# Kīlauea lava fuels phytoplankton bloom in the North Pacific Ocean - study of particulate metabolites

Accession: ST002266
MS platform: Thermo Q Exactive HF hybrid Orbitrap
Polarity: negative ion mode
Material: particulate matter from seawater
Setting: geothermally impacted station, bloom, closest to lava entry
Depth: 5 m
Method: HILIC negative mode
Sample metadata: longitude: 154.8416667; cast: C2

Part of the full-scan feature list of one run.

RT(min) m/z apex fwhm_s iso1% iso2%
0.48 236.8706 8.6e4 14 - -
0.50 60.9474 2.3e5 22 - -
0.50 61.0359 2.2e5 32 - -
0.50 366.0359 1.0e5 29 - -
0.51 61.0269 2.0e5 55 - -
0.53 227.8330 1.3e5 15 - -
0.53 206.1629 8.5e4 25 - -
0.55 82.0399 1.5e5 8 - -
0.55 60.9738 1.3e5 38 - -
0.55 102.0550 1.1e5 5 - -
0.55 77.9685 1.0e5 41 - -
0.55 61.0087 1.0e5 20 - -
0.55 281.2491 8.7e4 7 - -
0.56 60.8703 3.2e5 5 - -
0.56 283.6293 1.0e5 123 - -
0.56 242.8733 8.9e4 22 - -
0.58 115.0391 6.9e4 13 - -
0.59 83.0239 3.0e5 7 - -
0.59 60.9664 2.7e5 9 - -
0.59 78.9657 9.3e4 13 - -
0.59 273.8837 7.1e4 10 - -
0.63 227.8260 1.4e5 8 - -
0.64 164.0346 1.0e5 73 - -
0.64 235.9538 1.0e5 24 - -
0.67 212.8723 8.7e4 28 - -
0.67 79.9562 7.8e4 14 - -
0.69 143.9147 8.5e4 42 - -
0.69 156.9957 7.5e4 8 - -
0.69 226.1084 6.9e4 10 - -
0.72 237.8714 1.3e5 60 - -
0.74 227.8212 1.3e5 14 - -
0.78 141.0005 1.9e5 5 - -
0.78 162.8927 6.0e4 20 - -
0.80 338.9099 9.4e4 10 - -
0.80 109.0397 8.6e4 9 - -
0.80 86.0236 8.6e4 19 - -
0.83 60.9672 2.6e5 18 - -
0.85 78.9657 8.4e4 22 - -
0.86 60.8720 1.0e5 12 - -
0.86 211.2819 8.8e4 35 - -
